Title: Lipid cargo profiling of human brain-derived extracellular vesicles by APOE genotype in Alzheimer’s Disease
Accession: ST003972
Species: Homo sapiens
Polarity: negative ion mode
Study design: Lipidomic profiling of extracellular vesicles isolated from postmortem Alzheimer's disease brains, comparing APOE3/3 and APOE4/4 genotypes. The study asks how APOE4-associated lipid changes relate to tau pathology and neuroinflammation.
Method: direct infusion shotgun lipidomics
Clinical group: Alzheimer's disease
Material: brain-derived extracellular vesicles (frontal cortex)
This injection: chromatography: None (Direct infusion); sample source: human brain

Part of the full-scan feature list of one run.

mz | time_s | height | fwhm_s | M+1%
627.477 | 143 | 8.6e4 | 5 | -
725.478 | 143 | 8.3e4 | 3 | -
804.939 | 143 | 8.3e4 | 5 | -
643.556 | 143 | 8.2e4 | 3 | -
796.515 | 143 | 8.2e4 | 4 | -
843.437 | 143 | 8.0e4 | 3 | -
575.958 | 143 | 7.9e4 | 5 | -
741.944 | 143 | 7.8e4 | 4 | -
658.951 | 143 | 7.8e4 | 6 | -
591.952 | 143 | 7.4e4 | 6 | -
778.904 | 143 | 7.4e4 | 4 | -
934.946 | 143 | 7.4e4 | 4 | -
780.952 | 143 | 7.3e4 | 6 | -
832.645 | 143 | 7.2e4 | 5 | -
581.435 | 143 | 7.0e4 | 3 | -
788.945 | 143 | 6.7e4 | 4 | -
638.954 | 143 | 6.6e4 | 5 | -
712.487 | 143 | 6.6e4 | 7 | -
653.493 | 143 | 6.6e4 | 9 | -
600.947 | 143 | 6.6e4 | 4 | -
670.592 | 143 | 6.4e4 | 6 | -
724.948 | 143 | 6.4e4 | 6 | -
811.900 | 143 | 6.4e4 | 6 | -
770.938 | 143 | 6.2e4 | 17 | -
890.934 | 143 | 6.2e4 | 5 | -
840.536 | 143 | 6.2e4 | 5 | -
800.934 | 143 | 6.1e4 | 9 | -
826.519 | 144 | 1.0e5 | 3 | -
680.958 | 144 | 9.9e4 | 3 | -
814.526 | 144 | 9.7e4 | 4 | -
741.506 | 144 | 9.4e4 | 5 | -
744.519 | 144 | 9.4e4 | 3 | -
875.679 | 144 | 9.3e4 | 4 | -
898.510 | 144 | 9.3e4 | 5 | -
880.498 | 144 | 9.2e4 | 3 | -
782.534 | 144 | 9.2e4 | 5 | -
826.562 | 144 | 9.2e4 | 4 | -
930.637 | 144 | 9.0e4 | 4 | -
558.333 | 144 | 9.0e4 | 4 | -
686.955 | 144 | 8.8e4 | 4 | -
752.501 | 144 | 8.7e4 | 4 | -
817.936 | 144 | 8.2e4 | 3 | -
843.597 | 144 | 8.2e4 | 4 | -
758.935 | 144 | 8.1e4 | 12 | -
768.958 | 144 | 7.8e4 | 4 | -
893.433 | 144 | 7.8e4 | 4 | -
800.510 | 144 | 7.7e4 | 4 | -
910.941 | 144 | 7.7e4 | 3 | -
728.906 | 144 | 7.5e4 | 4 | -
727.530 | 144 | 7.3e4 | 4 | -
710.448 | 144 | 7.3e4 | 5 | -
659.540 | 144 | 7.2e4 | 5 | -
780.518 | 144 | 7.1e4 | 5 | -
630.961 | 144 | 7.0e4 | 4 | -
710.624 | 144 | 6.8e4 | 5 | -
650.368 | 144 | 6.8e4 | 5 | -
729.545 | 144 | 6.8e4 | 2 | -
627.454 | 144 | 6.7e4 | 10 | -
756.519 | 144 | 6.5e4 | 4 | -
861.896 | 144 | 6.2e4 | 5 | -
601.954 | 144 | 5.9e4 | 5 | -
654.561 | 144 | 5.6e4 | 12 | -
718.962 | 144 | 5.2e4 | 3 | -
975.837 | 144 | 5.1e4 | 5 | -
595.917 | 144 | 5.1e4 | 5 | -
645.914 | 144 | 4.7e4 | 5 | -
562.589 | 144 | 5.1e4 | 10 | -
956.925 | 144 | 5.0e4 | 7 | -
594.342 | 144 | 4.2e4 | 8 | -
970.924 | 144 | 3.6e4 | 5 | -
821.858 | 145 | 2.9e4 | 2 | -
570.949 | 148 | 6.0e4 | 9 | -
870.930 | 148 | 5.5e4 | 15 | -
847.663 | 148 | 5.3e4 | 5 | -
909.428 | 148 | 4.3e4 | 4 | -
587.319 | 148 | 4.2e4 | 10 | -
976.425 | 148 | 4.1e4 | 3 | -
650.944 | 148 | 4.0e4 | 8 | -
822.634 | 148 | 3.3e4 | 4 | -
636.958 | 148 | 6.5e4 | 12 | -
670.960 | 148 | 5.6e4 | 8 | -
604.517 | 148 | 4.7e4 | 15 | -
850.931 | 148 | 4.5e4 | 4 | -
889.582 | 148 | 4.2e4 | 5 | -
915.644 | 148 | 4.1e4 | 6 | -
818.490 | 148 | 4.1e4 | 3 | -
834.951 | 148 | 3.9e4 | 8 | -
728.524 | 148 | 3.7e4 | 3 | -
882.515 | 149 | 4.9e4 | 7 | -
738.948 | 149 | 4.8e4 | 4 | -
798.566 | 149 | 4.8e4 | 8 | 71
956.924 | 149 | 4.6e4 | 4 | -
566.443 | 149 | 4.4e4 | 7 | -
888.938 | 149 | 4.2e4 | 8 | -
904.951 | 149 | 3.5e4 | 5 | -
786.949 | 150 | 4.3e4 | 9 | -
904.931 | 151 | 5.0e4 | 9 | -
800.934 | 151 | 4.3e4 | 6 | -
552.959 | 151 | 4.1e4 | 10 | -
952.933 | 152 | 4.5e4 | 19 | -
813.585 | 152 | 4.1e4 | 7 | -
954.844 | 152 | 3.9e4 | 3 | -
824.938 | 152 | 3.7e4 | 4 | -
898.510 | 153 | 3.7e4 | 7 | -
740.524 | 153 | 3.3e4 | 5 | -
823.566 | 154 | 4.8e4 | 8 | -
674.268 | 154 | 4.2e4 | 6 | -
794.568 | 154 | 3.9e4 | 9 | -
737.997 | 154 | 2.8e4 | 4 | -
872.567 | 154 | 4.8e4 | 6 | -
823.533 | 154 | 4.6e4 | 8 | -
846.623 | 154 | 4.3e4 | 6 | -
853.510 | 154 | 4.0e4 | 4 | 177
819.553 | 154 | 4.0e4 | 5 | -
728.525 | 154 | 3.7e4 | 6 | -
603.477 | 154 | 3.4e4 | 5 | -
975.836 | 155 | 3.6e4 | 13 | -
631.509 | 155 | 3.6e4 | 14 | -
821.858 | 155 | 3.5e4 | 12 | -
900.625 | 155 | 8.7e4 | 4 | -
618.967 | 155 | 6.7e4 | 35 | -
876.653 | 155 | 6.5e4 | 4 | -
811.900 | 155 | 6.5e4 | 5 | -
828.579 | 155 | 5.8e4 | 4 | -
932.525 | 155 | 5.7e4 | 17 | -
712.990 | 155 | 5.6e4 | 21 | -
755.544 | 155 | 5.5e4 | 4 | -
729.545 | 155 | 5.3e4 | 21 | -
594.342 | 155 | 5.3e4 | 14 | -
787.856 | 155 | 4.8e4 | 16 | -
738.948 | 155 | 4.7e4 | 6 | -
773.554 | 155 | 4.6e4 | 4 | -
818.490 | 155 | 4.6e4 | 9 | -
936.844 | 155 | 4.5e4 | 14 | -
870.550 | 155 | 4.5e4 | 2 | -
670.592 | 155 | 4.5e4 | 2 | -
804.956 | 155 | 4.4e4 | 10 | -
650.368 | 155 | 4.4e4 | 9 | -
843.633 | 155 | 4.0e4 | 3 | -
567.437 | 156 | 3.5e4 | 5 | -
827.565 | 156 | 3.4e4 | 5 | -
781.574 | 156 | 3.0e4 | 5 | -
670.960 | 158 | 3.5e4 | 2 | -
845.569 | 158 | 2.5e4 | 2 | -
891.928 | 159 | 1.0e5 | 3 | -
926.429 | 159 | 9.5e4 | 4 | -
726.441 | 159 | 9.4e4 | 6 | -
778.904 | 159 | 9.2e4 | 3 | -
551.956 | 159 | 9.1e4 | 3 | 29
678.909 | 159 | 9.0e4 | 5 | -
620.946 | 159 | 9.0e4 | 25 | -
650.944 | 159 | 8.9e4 | 2 | -
741.944 | 159 | 8.6e4 | 3 | -
990.927 | 159 | 8.4e4 | 5 | -
577.456 | 159 | 8.4e4 | 7 | -
708.939 | 159 | 8.3e4 | 3 | -
676.444 | 159 | 8.3e4 | 5 | -
886.925 | 159 | 8.1e4 | 5 | -
568.970 | 159 | 7.9e4 | 16 | -
652.953 | 159 | 7.8e4 | 31 | -
800.934 | 159 | 7.7e4 | 12 | -
658.951 | 159 | 7.4e4 | 13 | -
893.433 | 159 | 7.2e4 | 4 | -
902.936 | 159 | 7.1e4 | 33 | -
788.945 | 159 | 7.0e4 | 6 | -
841.934 | 159 | 6.8e4 | 15 | -
856.931 | 159 | 6.3e4 | 12 | -
700.941 | 159 | 6.2e4 | 21 | -
870.930 | 159 | 6.1e4 | 7 | -
786.949 | 159 | 6.0e4 | 17 | -
904.931 | 159 | 6.0e4 | 17 | -
851.565 | 159 | 5.7e4 | 13 | -
794.951 | 159 | 5.6e4 | 17 | -
956.925 | 159 | 5.6e4 | 13 | -
850.667 | 159 | 5.6e4 | 2 | -
727.493 | 159 | 5.5e4 | 6 | -
852.940 | 159 | 5.5e4 | 19 | -
570.949 | 159 | 5.5e4 | 5 | -
834.951 | 159 | 5.3e4 | 4 | -
562.589 | 159 | 5.2e4 | 18 | -
630.961 | 159 | 5.2e4 | 13 | -
743.488 | 159 | 5.2e4 | 5 | -
859.431 | 159 | 5.1e4 | 6 | -
740.943 | 159 | 5.1e4 | 9 | -
847.664 | 159 | 5.0e4 | 6 | -
697.611 | 159 | 4.9e4 | 7 | -
886.944 | 159 | 4.8e4 | 10 | -
752.947 | 159 | 4.5e4 | 10 | -
904.953 | 159 | 4.5e4 | 6 | -
674.268 | 159 | 4.4e4 | 11 | -
602.956 | 159 | 4.4e4 | 4 | -
600.977 | 160 | 2.6e4 | 6 | -
890.669 | 161 | 4.0e4 | 5 | -
823.566 | 161 | 2.8e4 | 4 | -
888.938 | 161 | 4.3e4 | 5 | -
824.939 | 161 | 3.6e4 | 8 | -
724.990 | 164 | 6.2e4 | 4 | -
828.578 | 164 | 5.7e4 | 6 | -
660.555 | 164 | 4.8e4 | 22 | -
882.514 | 164 | 4.6e4 | 9 | -
